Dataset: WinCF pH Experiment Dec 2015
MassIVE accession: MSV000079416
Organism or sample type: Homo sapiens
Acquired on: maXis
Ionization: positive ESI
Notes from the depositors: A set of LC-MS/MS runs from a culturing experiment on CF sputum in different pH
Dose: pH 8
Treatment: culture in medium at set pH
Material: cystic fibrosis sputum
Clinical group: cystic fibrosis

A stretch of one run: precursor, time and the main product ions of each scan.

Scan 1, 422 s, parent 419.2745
{"peaks": {"149.019": 19, "162.942": 18, "184.069": 17, "243.127": 14, "252.901": 13, "285.111": 13, "339.213": 20, "341.236": 13, "351.145": 13, "419.273": 100}}

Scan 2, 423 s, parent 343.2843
{"peaks": {"103.063": 18, "105.033": 15, "163.075": 53, "184.071": 22, "240.232": 24, "252.265": 24, "264.266": 100, "265.269": 22, "286.307": 47, "341.259": 17}}

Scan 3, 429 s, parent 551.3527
{"peaks": {"184.073": 15, "209.117": 13, "272.263": 12, "275.165": 10, "279.153": 14, "301.137": 25, "413.302": 11, "438.335": 10, "478.323": 10, "551.350": 100}}

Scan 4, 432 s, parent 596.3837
{"peaks": {"183.102": 15, "299.258": 18, "301.138": 31, "317.106": 26, "317.207": 20, "319.220": 57, "320.220": 17, "321.233": 21, "340.278": 16, "596.383": 100}}

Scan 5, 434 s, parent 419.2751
{"peaks": {"111.118": 6, "142.060": 12, "155.008": 8, "184.070": 7, "200.099": 7, "264.267": 5, "293.135": 11, "321.227": 6, "323.211": 6, "419.274": 100}}

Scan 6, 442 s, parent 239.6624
{"peaks": {"151.087": 10, "157.085": 21, "165.102": 12, "181.084": 9, "189.104": 8, "195.094": 11, "196.098": 9, "203.112": 21, "204.116": 47, "218.133": 100}}

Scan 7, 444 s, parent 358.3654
{"peaks": {"91.059": 11, "105.069": 14, "131.087": 12, "145.096": 10, "184.067": 11, "229.144": 10, "264.270": 11, "340.357": 14, "341.347": 10, "358.362": 100}}

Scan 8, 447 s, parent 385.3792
{"peaks": {"128.052": 10, "132.099": 9, "184.169": 10, "284.258": 10, "289.136": 10, "297.168": 9, "313.205": 17, "324.324": 100, "325.323": 20, "383.306": 14}}

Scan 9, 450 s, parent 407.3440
{"peaks": {"184.071": 100, "185.037": 15, "185.075": 21, "262.244": 15, "264.266": 74, "265.268": 31, "313.204": 15, "331.211": 26, "386.274": 15, "405.164": 18}}

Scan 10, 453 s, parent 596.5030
{"peaks": {"91.054": 13, "119.083": 51, "120.092": 15, "184.080": 13, "270.310": 100, "271.317": 23, "416.136": 14, "427.322": 13, "483.170": 14, "585.765": 15}}

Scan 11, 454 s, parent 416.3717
{"peaks": {"125.000": 19, "129.091": 100, "171.139": 22, "184.071": 49, "228.981": 13, "248.156": 14, "264.267": 27, "305.057": 12, "323.226": 14, "368.359": 17}}

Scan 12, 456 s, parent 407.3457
{"peaks": {"98.987": 12, "132.106": 9, "184.071": 100, "264.265": 38, "265.044": 9, "265.271": 29, "332.227": 11, "335.175": 10, "351.168": 9, "405.195": 13}}

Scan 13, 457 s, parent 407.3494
{"peaks": {"145.134": 6, "184.071": 100, "185.075": 6, "264.268": 27, "264.297": 7, "265.273": 15, "277.144": 7, "298.286": 6, "320.199": 6, "333.108": 6}}

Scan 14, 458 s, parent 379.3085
{"peaks": {"109.103": 9, "129.098": 9, "148.090": 11, "153.071": 9, "184.072": 18, "264.090": 10, "325.209": 10, "334.273": 9, "334.331": 9, "379.310": 100}}

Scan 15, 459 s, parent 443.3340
{"peaks": {"109.096": 15, "143.018": 14, "201.081": 16, "205.190": 13, "249.094": 14, "262.149": 15, "279.812": 14, "296.300": 22, "297.290": 16, "443.331": 100}}

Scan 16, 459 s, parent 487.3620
{"peaks": {"123.116": 10, "138.064": 10, "177.040": 10, "184.064": 18, "251.976": 11, "286.317": 10, "321.317": 10, "428.322": 11, "442.391": 11, "487.360": 100}}

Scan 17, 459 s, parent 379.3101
{"peaks": {"119.086": 11, "121.104": 13, "125.002": 13, "166.058": 9, "184.069": 24, "295.195": 9, "313.208": 10, "318.199": 10, "319.182": 9, "379.308": 100}}

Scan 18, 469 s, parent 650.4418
{"peaks": {"104.107": 11, "184.073": 100, "286.312": 8, "310.070": 8, "380.326": 9, "393.275": 8, "399.238": 8, "509.457": 11, "511.308": 8, "650.432": 11}}

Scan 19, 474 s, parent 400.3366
{"peaks": {"114.088": 11, "162.940": 11, "184.072": 100, "264.264": 18, "280.138": 13, "293.094": 12, "319.189": 46, "337.202": 30, "339.217": 13, "352.350": 17}}

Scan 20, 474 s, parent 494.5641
{"peaks": {"123.080": 17, "143.087": 15, "285.166": 20, "286.314": 22, "309.197": 14, "321.242": 18, "381.250": 15, "405.279": 16, "464.345": 14, "494.566": 100}}

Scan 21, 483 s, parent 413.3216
{"peaks": {"95.081": 15, "125.008": 16, "176.147": 15, "184.072": 25, "243.295": 17, "293.180": 15, "320.191": 15, "371.784": 22, "394.404": 15, "413.319": 100}}

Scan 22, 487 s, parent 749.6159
{"peaks": {"184.071": 100, "185.074": 10, "186.076": 9, "361.271": 7, "605.546": 13, "606.554": 4, "709.386": 5}}

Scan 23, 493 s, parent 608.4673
{"peaks": {"104.106": 32, "111.084": 18, "115.081": 14, "184.071": 100, "185.081": 14, "237.224": 14, "254.211": 13, "325.211": 33, "499.225": 14, "608.471": 26}}

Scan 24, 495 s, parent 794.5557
{"peaks": {"146.984": 20, "184.071": 100, "185.071": 24, "196.148": 11, "318.139": 11, "351.242": 16, "366.174": 9, "509.551": 17, "535.438": 12, "556.539": 13}}

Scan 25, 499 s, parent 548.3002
{"peaks": {"119.085": 100, "120.087": 16, "123.113": 15, "133.063": 41, "140.141": 14, "149.023": 16, "242.279": 17, "249.215": 15, "279.140": 14, "307.186": 16}}

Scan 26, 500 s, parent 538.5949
{"peaks": {"149.020": 15, "153.123": 14, "284.292": 14, "286.320": 15, "294.317": 15, "397.368": 50, "398.367": 29, "520.593": 17, "521.572": 20, "538.593": 100}}

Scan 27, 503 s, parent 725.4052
{"peaks": {"184.072": 100, "185.073": 22, "186.067": 23, "204.077": 22, "337.277": 37, "581.225": 18, "585.531": 20, "637.303": 17, "659.293": 35, "668.492": 16}}

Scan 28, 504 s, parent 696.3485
{"peaks": {"264.266": 12, "296.254": 11, "307.245": 10, "384.310": 10, "581.241": 18, "583.238": 16, "637.305": 63, "638.308": 14, "659.285": 100, "659.378": 10}}

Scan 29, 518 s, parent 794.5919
{"peaks": {"184.071": 100, "185.070": 9, "204.086": 11, "366.142": 19, "508.542": 9, "536.499": 9, "653.547": 8, "654.553": 12, "735.518": 9, "790.646": 9}}

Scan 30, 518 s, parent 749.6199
{"peaks": {"184.071": 100, "185.073": 12, "605.547": 8, "606.548": 4, "709.374": 10}}
